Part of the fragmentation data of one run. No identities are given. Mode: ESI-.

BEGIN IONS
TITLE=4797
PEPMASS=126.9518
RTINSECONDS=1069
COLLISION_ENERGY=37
126.9052 999
127.0492 9
END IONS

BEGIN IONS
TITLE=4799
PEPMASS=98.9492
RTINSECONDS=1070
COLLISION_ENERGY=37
82.9543 39
98.9492 999
END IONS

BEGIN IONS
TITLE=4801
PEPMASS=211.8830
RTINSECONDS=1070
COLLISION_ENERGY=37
126.9053 999
127.4854 31
211.8835 134
END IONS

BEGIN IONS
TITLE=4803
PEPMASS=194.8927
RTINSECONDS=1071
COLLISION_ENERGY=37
126.9053 999
194.8924 45
END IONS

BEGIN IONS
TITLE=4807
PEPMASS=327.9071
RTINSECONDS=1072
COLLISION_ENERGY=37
126.9052 999
END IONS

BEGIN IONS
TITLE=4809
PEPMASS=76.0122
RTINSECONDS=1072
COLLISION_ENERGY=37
51.5935 151
53.6335 162
64.3744 184
67.7511 175
76.0124 999
END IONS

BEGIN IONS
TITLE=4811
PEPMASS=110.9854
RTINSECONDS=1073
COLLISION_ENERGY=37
71.7752 54
78.9592 999
END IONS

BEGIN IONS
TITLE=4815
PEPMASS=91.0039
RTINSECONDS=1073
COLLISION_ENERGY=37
57.1262 901
80.3890 999
END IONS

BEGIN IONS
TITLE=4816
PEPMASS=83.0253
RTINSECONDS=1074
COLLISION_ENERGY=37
71.5437 91
83.0254 999
END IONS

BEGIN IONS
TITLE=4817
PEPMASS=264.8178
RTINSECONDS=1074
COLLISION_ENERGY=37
57.6155 110
76.9763 91
91.4599 87
94.5143 94
98.9495 999
126.9054 901
227.4909 97
END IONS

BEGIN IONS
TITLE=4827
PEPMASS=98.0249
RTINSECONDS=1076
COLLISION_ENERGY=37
72.5961 538
75.3579 359
98.0248 999
END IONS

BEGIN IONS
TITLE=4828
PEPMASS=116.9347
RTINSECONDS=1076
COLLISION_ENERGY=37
53.2374 100
72.3211 139
73.0297 499
78.6110 91
116.9349 999
END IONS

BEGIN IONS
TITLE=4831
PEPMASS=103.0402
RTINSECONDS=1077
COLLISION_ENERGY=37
59.0138 999
68.8345 43
72.6426 62
74.5205 52
103.0401 91
END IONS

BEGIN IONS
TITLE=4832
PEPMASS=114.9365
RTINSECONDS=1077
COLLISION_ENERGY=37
68.9863 31
86.9945 34
102.8743 31
114.9363 999
END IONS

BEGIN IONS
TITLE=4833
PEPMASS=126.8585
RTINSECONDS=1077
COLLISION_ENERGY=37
126.9053 999
127.0483 7
END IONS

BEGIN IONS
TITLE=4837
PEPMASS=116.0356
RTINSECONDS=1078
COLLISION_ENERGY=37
57.2439 854
59.7994 840
63.8538 792
100.3380 832
104.1469 999
END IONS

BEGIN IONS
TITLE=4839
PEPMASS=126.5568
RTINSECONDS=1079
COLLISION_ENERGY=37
126.9053 999
END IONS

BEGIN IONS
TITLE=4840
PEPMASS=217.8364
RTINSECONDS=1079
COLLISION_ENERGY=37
58.2562 41
71.6980 163
93.7567 41
103.3737 35
117.1334 39
126.9054 578
142.2477 42
209.4150 41
217.8365 999
END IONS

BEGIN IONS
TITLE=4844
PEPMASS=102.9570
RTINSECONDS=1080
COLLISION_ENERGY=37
57.0344 45
59.0138 999
72.0921 58
END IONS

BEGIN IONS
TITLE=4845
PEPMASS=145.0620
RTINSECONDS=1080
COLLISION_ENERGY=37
59.6545 774
62.3785 828
70.3495 974
81.4697 827
87.8115 999
94.3521 994
119.6827 818
120.0762 803
END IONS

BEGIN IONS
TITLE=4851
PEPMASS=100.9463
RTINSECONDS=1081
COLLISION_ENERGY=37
84.9513 45
100.9463 999
END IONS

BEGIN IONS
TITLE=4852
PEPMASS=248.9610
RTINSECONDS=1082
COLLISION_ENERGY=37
98.9493 999
112.9860 96
126.9053 87
END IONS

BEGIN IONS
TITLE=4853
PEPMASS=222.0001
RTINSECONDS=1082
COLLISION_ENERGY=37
57.1337 39
71.0140 160
129.6321 41
154.0126 999
165.9255 39
END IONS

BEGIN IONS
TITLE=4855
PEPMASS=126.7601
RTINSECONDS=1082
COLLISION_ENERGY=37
126.9053 999
END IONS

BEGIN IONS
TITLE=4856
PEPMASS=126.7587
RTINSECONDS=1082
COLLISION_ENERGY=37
126.9053 999
END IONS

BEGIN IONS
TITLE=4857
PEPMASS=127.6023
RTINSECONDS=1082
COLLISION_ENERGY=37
94.9065 921
102.8752 999
END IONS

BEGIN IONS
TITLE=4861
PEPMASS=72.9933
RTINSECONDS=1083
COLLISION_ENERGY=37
72.9934 999
END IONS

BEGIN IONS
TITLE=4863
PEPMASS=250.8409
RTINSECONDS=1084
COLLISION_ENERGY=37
100.9462 999
126.9051 127
250.8405 171
END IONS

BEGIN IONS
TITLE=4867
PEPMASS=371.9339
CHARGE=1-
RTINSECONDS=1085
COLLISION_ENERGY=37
126.9054 999
END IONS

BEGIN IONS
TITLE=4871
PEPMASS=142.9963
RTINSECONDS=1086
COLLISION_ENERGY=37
55.0812 83
58.0439 86
61.0169 83
75.0088 999
138.8162 91
END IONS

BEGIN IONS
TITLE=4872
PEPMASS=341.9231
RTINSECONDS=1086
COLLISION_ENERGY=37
107.9931 32
117.8376 33
126.9052 999
238.0405 36
260.2466 33
332.9902 32
337.2192 32
END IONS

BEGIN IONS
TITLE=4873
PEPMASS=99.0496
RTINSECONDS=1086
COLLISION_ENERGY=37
82.9544 999
99.0486 141
END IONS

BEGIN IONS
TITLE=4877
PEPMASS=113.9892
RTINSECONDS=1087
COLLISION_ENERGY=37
50.3884 771
55.9983 748
57.7572 740
61.4757 819
69.2327 779
76.4577 914
98.9589 999
109.5216 759
END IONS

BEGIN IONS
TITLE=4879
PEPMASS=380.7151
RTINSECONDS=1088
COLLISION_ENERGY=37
126.9053 999
380.7164 98
END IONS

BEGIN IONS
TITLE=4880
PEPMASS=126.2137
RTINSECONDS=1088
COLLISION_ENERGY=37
50.1918 167
54.7195 184
58.1109 147
58.7170 176
60.0108 187
71.1994 999
75.5780 221
126.2113 325
END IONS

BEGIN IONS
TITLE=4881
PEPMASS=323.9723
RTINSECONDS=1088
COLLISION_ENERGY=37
65.1999 54
65.2911 65
77.6221 53
116.6969 70
126.9053 999
160.5227 56
163.9716 65
164.3735 56
END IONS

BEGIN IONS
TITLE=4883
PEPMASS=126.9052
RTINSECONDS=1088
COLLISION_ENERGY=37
126.9053 999
127.0482 5
END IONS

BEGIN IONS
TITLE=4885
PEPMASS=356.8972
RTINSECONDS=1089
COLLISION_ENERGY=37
60.1183 57
64.8706 58
67.3872 65
76.7864 55
101.4686 68
125.4636 61
126.9054 999
END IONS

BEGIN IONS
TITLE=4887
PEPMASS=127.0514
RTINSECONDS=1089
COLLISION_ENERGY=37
126.9053 999
END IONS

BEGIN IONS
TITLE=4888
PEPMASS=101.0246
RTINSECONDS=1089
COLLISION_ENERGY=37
84.9514 999
END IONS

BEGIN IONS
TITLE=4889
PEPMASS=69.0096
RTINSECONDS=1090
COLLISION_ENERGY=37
55.1839 999
END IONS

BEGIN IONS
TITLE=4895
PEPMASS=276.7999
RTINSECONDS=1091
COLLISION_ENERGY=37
126.9054 999
276.7999 822
END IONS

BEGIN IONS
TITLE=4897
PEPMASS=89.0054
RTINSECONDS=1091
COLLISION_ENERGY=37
58.1627 991
59.0026 907
61.7277 999
END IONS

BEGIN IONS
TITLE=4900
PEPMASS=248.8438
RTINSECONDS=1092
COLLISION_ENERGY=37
98.9493 999
112.9860 98
126.9054 117
248.8440 175
END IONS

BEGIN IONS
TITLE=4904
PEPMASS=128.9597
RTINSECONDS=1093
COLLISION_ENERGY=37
50.3480 447
72.3961 999
105.2389 475
END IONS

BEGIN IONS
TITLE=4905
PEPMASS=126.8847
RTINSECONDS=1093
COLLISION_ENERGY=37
126.9054 999
END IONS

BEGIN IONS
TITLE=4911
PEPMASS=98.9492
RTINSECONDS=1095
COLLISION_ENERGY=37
82.9543 42
98.9493 999
END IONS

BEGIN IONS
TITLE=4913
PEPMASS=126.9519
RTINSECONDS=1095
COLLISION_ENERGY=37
126.9053 999
127.0490 6
END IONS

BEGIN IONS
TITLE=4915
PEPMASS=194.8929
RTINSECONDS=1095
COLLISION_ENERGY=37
126.9053 999
194.8930 49
END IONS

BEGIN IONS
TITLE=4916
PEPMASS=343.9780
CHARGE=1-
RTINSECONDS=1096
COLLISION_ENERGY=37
59.8199 105
60.7097 97
65.9965 99
70.2685 98
72.0125 179
89.7770 100
98.9493 999
126.3643 98
226.3694 105
END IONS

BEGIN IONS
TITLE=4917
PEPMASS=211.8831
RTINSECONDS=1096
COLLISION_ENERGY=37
61.9885 31
84.1141 33
126.9053 999
211.8833 49
END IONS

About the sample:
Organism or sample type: Mus musculus
Instrument: Thermo Q Exactive Plus Orbitrap
Study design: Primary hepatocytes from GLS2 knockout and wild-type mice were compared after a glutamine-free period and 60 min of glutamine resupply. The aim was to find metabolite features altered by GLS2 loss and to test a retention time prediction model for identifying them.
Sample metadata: time: 60 min after glutamine; material: primary hepatocytes; treatment: 5 mM glutamine resupply after glutamine-free medium; genotype: GLS2 knockout; chromatography: Other; HILICpak VT50 2D column (150 mm x 2.0 mm, 5 µm particle size, Shodex, Japan)
Study: GLS2KO vs WT mouse hepatocytes
